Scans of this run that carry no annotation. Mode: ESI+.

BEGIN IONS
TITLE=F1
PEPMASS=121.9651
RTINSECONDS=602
121.074 2
121.966 100
122.071 13
122.099 8
END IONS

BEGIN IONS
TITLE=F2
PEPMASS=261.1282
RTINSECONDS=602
90.980 6
155.020 5
158.970 7
201.107 9
202.060 4
217.048 5
229.101 10
245.091 8
261.130 100
END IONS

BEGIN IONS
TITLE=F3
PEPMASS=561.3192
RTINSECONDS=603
124.085 5
126.063 5
140.047 4
150.056 4
156.040 4
211.056 9
226.951 7
254.251 7
259.109 4
259.926 5
282.284 5
295.183 4
330.239 4
331.168 7
443.081 5
457.216 6
457.257 4
457.279 5
513.362 5
516.312 5
518.875 4
521.277 8
527.385 5
528.513 4
540.425 4
559.382 100
559.521 29
561.325 94
END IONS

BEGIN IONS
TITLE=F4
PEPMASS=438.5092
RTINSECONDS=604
87.048 19
93.075 14
97.099 10
98.984 100
100.990 7
146.845 12
152.005 8
170.028 8
180.127 11
204.987 10
229.153 11
233.025 12
233.184 9
239.166 16
240.107 11
247.839 8
258.008 10
260.166 10
293.916 11
300.101 11
317.162 7
325.988 10
368.990 14
377.154 9
395.994 11
419.148 10
419.380 12
436.383 10
END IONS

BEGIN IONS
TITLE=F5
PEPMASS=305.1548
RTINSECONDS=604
80.944 19
87.975 12
91.054 16
104.009 14
123.074 6
155.961 7
190.025 8
212.244 35
213.236 9
258.003 7
281.040 7
303.075 16
303.142 7
303.310 7
305.156 100
END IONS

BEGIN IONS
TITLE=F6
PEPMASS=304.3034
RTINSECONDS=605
82.943 21
87.978 19
91.053 20
147.011 17
148.998 23
151.014 14
155.950 16
163.121 13
168.036 19
170.032 23
190.016 12
191.015 16
207.116 15
212.236 34
213.239 15
234.021 16
261.100 15
278.010 11
282.215 23
302.302 35
304.300 100
END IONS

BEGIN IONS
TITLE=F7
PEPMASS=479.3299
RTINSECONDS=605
124.937 30
140.971 7
152.085 10
159.121 8
167.073 9
198.189 7
207.093 7
226.952 8
233.025 9
267.170 8
276.071 5
281.294 6
311.139 8
312.988 8
322.035 7
346.955 5
366.964 6
385.039 7
421.179 5
431.345 7
432.353 7
438.979 7
442.331 5
465.380 7
473.161 7
476.928 6
477.306 13
479.323 100
END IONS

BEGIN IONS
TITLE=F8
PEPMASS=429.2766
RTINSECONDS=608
90.978 16
104.011 5
109.097 9
142.022 11
156.011 8
158.962 14
162.998 7
165.098 7
177.072 8
190.905 7
210.907 10
226.949 58
229.011 9
244.860 9
248.169 7
306.000 6
322.129 5
342.137 13
364.090 5
369.211 8
371.155 8
386.974 12
387.160 9
392.378 9
407.020 11
426.361 9
427.300 100
429.278 68
END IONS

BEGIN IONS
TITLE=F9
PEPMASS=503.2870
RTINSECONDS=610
144.983 6
168.037 5
185.894 4
207.948 8
226.956 4
233.029 6
238.964 8
269.991 6
298.979 13
302.779 6
316.978 4
320.815 6
333.952 5
337.012 4
353.215 6
369.000 7
370.009 4
399.232 4
417.262 5
457.278 16
458.281 13
459.478 4
462.996 5
501.327 21
501.378 7
503.284 100
END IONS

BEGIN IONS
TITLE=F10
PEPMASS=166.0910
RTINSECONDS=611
84.044 9
84.064 3
124.087 100
125.085 12
END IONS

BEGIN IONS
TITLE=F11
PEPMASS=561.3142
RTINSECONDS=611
124.092 12
158.965 12
184.886 7
185.060 10
192.148 12
233.030 8
263.024 7
264.264 8
277.112 15
287.159 7
298.017 11
299.314 13
322.281 10
359.221 9
371.266 7
375.161 9
395.253 8
412.274 8
487.189 9
502.394 8
515.319 21
516.322 8
519.270 9
558.454 8
559.274 11
559.383 100
559.467 8
559.515 41
END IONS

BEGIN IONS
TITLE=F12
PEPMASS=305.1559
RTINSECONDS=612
92.058 3
128.074 4
147.011 4
151.016 3
167.011 4
168.035 10
170.031 6
171.035 5
172.001 4
190.017 3
197.990 4
212.200 4
212.236 3
213.241 8
216.075 2
234.984 4
237.083 4
303.083 3
303.142 3
305.157 100
END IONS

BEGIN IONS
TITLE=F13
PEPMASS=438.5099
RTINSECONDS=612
87.044 42
87.969 22
98.983 100
170.025 17
187.220 27
218.099 20
227.194 18
244.959 22
300.998 19
302.013 23
368.992 19
370.022 28
370.358 17
372.971 19
375.269 15
379.239 28
382.196 27
400.323 22
421.374 18
END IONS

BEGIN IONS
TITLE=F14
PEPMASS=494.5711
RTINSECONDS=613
89.058 8
90.978 13
98.987 15
158.968 13
162.997 7
187.035 16
190.023 11
222.196 6
226.956 8
270.316 6
302.830 5
325.809 7
375.267 13
382.117 6
489.812 7
491.499 6
492.458 5
492.557 12
494.565 100
END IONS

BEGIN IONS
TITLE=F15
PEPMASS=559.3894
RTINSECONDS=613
110.083 9
132.086 5
144.091 12
162.059 10
171.125 6
175.032 7
179.139 7
183.907 5
198.014 5
208.886 7
238.996 7
322.015 6
328.251 7
363.877 6
414.995 6
415.104 5
445.412 9
457.279 13
490.941 5
491.385 5
515.329 10
536.862 6
541.388 7
555.617 7
556.210 5
557.420 11
557.530 8
559.382 100
END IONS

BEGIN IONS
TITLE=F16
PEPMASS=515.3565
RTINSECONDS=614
123.041 6
136.050 7
158.961 7
162.996 5
218.921 7
233.018 4
253.159 7
281.089 6
284.174 5
289.013 6
317.001 3
327.121 4
331.940 3
345.184 3
356.181 5
372.136 5
379.168 4
400.903 4
411.230 3
427.262 7
450.200 3
469.307 7
512.382 7
513.202 7
513.378 7
513.484 8
515.358 100
END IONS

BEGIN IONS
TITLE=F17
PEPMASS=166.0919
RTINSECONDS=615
83.065 7
106.067 9
123.099 6
124.087 100
125.068 7
125.111 6
140.078 7
148.091 22
END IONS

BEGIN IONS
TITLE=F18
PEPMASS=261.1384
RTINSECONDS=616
90.976 61
152.126 100
162.999 64
188.078 55
215.130 79
244.085 64
259.118 67
END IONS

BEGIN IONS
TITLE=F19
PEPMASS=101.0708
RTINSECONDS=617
100.075 4
100.095 2
101.070 100
END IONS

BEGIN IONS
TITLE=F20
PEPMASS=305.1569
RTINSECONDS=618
91.055 16
151.007 5
168.043 8
186.095 4
190.020 5
212.238 11
213.238 5
237.072 4
261.910 5
303.143 6
305.156 100
END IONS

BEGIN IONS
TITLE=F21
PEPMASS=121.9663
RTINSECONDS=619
99.962 2
121.965 100
END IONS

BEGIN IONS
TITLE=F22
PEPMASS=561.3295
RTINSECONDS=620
95.084 5
124.089 7
125.074 5
179.176 7
226.948 8
273.263 5
282.271 5
309.130 4
339.189 6
358.177 7
392.889 4
422.081 6
433.220 5
446.059 6
470.313 5
515.322 8
516.332 15
519.272 4
524.321 5
536.314 5
559.379 64
559.457 5
559.516 30
561.327 100
END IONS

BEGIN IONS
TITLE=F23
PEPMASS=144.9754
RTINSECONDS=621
121.966 100
123.965 4
131.961 10
END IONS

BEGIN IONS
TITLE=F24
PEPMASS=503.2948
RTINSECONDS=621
194.031 31
240.963 27
261.188 31
298.949 30
298.978 30
338.979 27
357.195 26
436.275 32
437.194 23
439.082 49
457.050 30
457.284 36
500.368 46
501.337 100
501.509 24
END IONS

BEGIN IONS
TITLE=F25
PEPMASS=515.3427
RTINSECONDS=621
171.142 100
177.018 44
226.948 90
229.247 62
283.267 90
291.304 56
343.024 51
432.948 56
445.257 79
445.953 59
471.340 41
479.326 46
512.389 56
513.353 59
513.440 46
513.487 54
END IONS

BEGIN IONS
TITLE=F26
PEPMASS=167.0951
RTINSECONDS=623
84.060 19
85.039 18
123.089 32
124.086 100
125.066 17
125.089 71
127.084 21
149.082 23
151.008 47
END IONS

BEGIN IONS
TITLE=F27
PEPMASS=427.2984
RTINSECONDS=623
90.976 9
101.069 5
140.068 7
158.966 4
165.091 7
189.167 5
226.948 4
227.038 4
232.997 4
246.998 6
248.027 4
256.278 6
259.084 4
261.116 5
312.185 3
367.199 10
373.232 4
425.503 6
427.303 100
END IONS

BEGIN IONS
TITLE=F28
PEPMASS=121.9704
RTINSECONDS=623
98.948 100
END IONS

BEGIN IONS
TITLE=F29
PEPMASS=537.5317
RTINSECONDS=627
101.069 6
102.127 6
162.999 6
170.029 7
190.020 5
235.011 5
243.934 5
254.246 9
256.261 10
257.264 5
259.019 10
281.298 17
282.279 100
282.345 5
283.176 6
283.285 27
298.793 6
299.309 22
300.305 7
311.262 8
312.284 5
358.249 7
360.980 6
480.203 6
502.865 8
534.367 5
535.335 9
537.539 53
END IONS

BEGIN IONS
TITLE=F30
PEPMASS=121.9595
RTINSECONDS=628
98.943 100
END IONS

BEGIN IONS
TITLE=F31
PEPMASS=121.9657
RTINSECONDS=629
83.060 3
103.958 3
121.966 100
END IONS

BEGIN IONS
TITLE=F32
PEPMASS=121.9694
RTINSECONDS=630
82.064 84
103.957 72
108.944 100
END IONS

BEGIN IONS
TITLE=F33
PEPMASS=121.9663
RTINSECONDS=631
121.099 2
121.939 3
121.966 100
122.075 2
122.093 6
END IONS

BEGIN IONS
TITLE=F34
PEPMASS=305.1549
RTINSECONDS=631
104.010 15
123.013 7
151.007 6
153.143 11
158.065 7
158.176 4
168.038 7
169.035 7
174.951 6
204.088 7
212.237 24
213.243 6
258.000 8
260.019 6
303.146 29
303.186 5
305.158 100
END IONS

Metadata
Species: Homo sapiens
Acquired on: maXis impact HD
Study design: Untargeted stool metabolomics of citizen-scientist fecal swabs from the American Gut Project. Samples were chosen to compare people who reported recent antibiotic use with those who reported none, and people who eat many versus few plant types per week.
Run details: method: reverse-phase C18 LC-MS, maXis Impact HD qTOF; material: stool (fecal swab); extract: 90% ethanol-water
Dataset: American Gut Phase 1 - Metabolomics
Keywords: human, stool, fecal, metabolome
